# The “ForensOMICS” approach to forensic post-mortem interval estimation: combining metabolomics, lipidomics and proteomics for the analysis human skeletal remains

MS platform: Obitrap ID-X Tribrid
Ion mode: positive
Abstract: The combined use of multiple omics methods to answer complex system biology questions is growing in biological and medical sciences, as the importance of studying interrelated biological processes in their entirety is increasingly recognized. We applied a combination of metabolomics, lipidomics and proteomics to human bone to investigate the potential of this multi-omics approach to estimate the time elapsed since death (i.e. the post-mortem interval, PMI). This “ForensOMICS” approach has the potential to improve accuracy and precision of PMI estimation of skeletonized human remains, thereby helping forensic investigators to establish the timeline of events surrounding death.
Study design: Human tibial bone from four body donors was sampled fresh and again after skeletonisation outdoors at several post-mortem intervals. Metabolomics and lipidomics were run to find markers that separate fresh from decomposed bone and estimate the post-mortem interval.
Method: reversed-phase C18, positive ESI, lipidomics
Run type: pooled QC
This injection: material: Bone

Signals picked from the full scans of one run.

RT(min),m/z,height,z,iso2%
6.86,932.7176,5.8e5,-,-
6.89,509.6987,7.5e5,-,-
6.89,720.5532,6.2e5,-,-
6.90,607.0946,2.2e6,-,-
6.90,705.0116,2.0e6,-,-
6.90,622.1043,2.0e6,3,-
6.90,593.0880,1.9e6,-,-
6.90,580.4290,1.7e6,-,-
6.90,665.4191,1.7e6,-,-
6.90,636.7799,1.7e6,-,-
6.90,558.4850,1.6e6,1,-
6.90,612.7605,1.6e6,-,-
6.90,945.6505,1.6e6,-,-
6.90,597.7505,1.4e6,-,-
6.90,568.3999,1.4e6,-,-
6.90,483.8784,1.4e6,-,-
6.90,880.6134,1.3e6,2,-
6.90,524.3745,1.3e6,-,-
6.90,483.4085,1.3e6,-,-
6.90,422.3844,1.3e6,-,-
6.90,554.0588,1.2e6,3,-
6.90,452.3949,1.2e6,-,-
6.90,594.9462,1.2e6,-,-
6.90,496.4210,1.1e6,1,-
6.90,466.4103,1.0e6,-,-
6.90,731.9591,1.0e6,-,-
6.90,673.4952,9.8e5,-,-
6.90,408.3687,9.6e5,-,-
6.90,378.3584,9.5e5,-,-
6.90,642.1113,9.4e5,-,-
6.90,629.4685,8.6e5,-,-
6.90,627.4359,8.6e5,3,-
6.90,665.7963,8.5e5,3,-
6.90,510.4364,7.8e5,-,-
6.90,705.5146,7.8e5,-,-
6.90,643.9077,7.7e5,-,-
6.90,797.9982,7.6e5,-,-
6.90,768.5607,7.6e5,-,-
6.90,550.9201,7.5e5,-,-
6.90,727.5264,7.5e5,-,-
6.90,646.9698,7.4e5,-,-
6.90,830.6179,7.4e5,-,-
6.90,866.5977,7.2e5,-,-
6.90,624.9567,7.0e5,-,-
6.90,526.3949,7.0e5,-,-
6.90,514.3906,7.0e5,-,-
6.90,578.7470,6.9e5,-,-
6.90,801.0612,6.9e5,-,-
6.90,854.6999,6.9e5,-,-
6.90,819.5100,6.7e5,2,-
6.90,469.3929,6.7e5,-,-
6.90,464.3734,6.6e5,-,-
6.90,614.4471,5.2e5,-,-
6.90,641.5384,5.1e5,-,-
6.93,786.5914,5.3e5,-,-
6.95,746.5633,2.3e6,1,-
6.95,920.6857,2.2e6,-,-
6.95,1096.7903,2.1e6,-,-
6.95,788.6081,2.1e6,-,-
6.95,964.7118,1.9e6,-,-
6.95,1008.7384,1.9e6,-,-
6.95,728.5873,1.7e6,-,-
6.95,688.5200,1.5e6,-,-
6.95,771.0506,1.5e6,-,-
6.95,1184.8424,1.5e6,-,-
6.95,1140.8163,1.4e6,-,-
6.95,732.5459,1.3e6,-,-
6.95,817.6429,1.3e6,-,-
6.95,782.6489,1.3e6,1,-
6.95,787.6037,1.2e6,-,-
6.95,844.5850,1.2e6,-,-
6.95,815.0767,1.2e6,-,-
6.95,1053.7676,1.2e6,-,-
6.95,822.5717,1.2e6,-,-
6.95,837.0894,1.1e6,-,-
6.95,700.5561,1.1e6,1,-
6.95,793.0634,1.1e6,-,-
6.95,877.6628,1.1e6,-,-
6.95,708.5110,1.0e6,-,-
6.95,628.4987,1.0e6,-,-
6.95,981.7780,1.0e6,-,-
6.95,994.7504,1.0e6,-,-
6.95,776.5714,9.9e5,-,-
6.95,887.6080,9.7e5,1,-
6.95,950.7233,9.7e5,-,-
6.95,1126.8277,9.6e5,-,-
6.95,939.7662,9.5e5,-,-
6.95,902.6273,9.3e5,-,-
6.95,621.3928,9.2e5,2,-
6.95,968.1646,8.8e5,-,-
6.95,946.1515,8.7e5,-,-
6.95,739.5717,8.5e5,-,-
6.95,656.5301,7.5e5,-,-
6.95,439.3826,7.3e5,-,-
6.95,627.1021,7.3e5,-,-
6.95,1010.7436,7.2e5,-,-
6.95,986.7639,7.0e5,1,-
6.95,709.9466,7.0e5,-,-
6.95,672.5248,6.8e5,-,-
6.95,775.9857,6.3e5,-,-
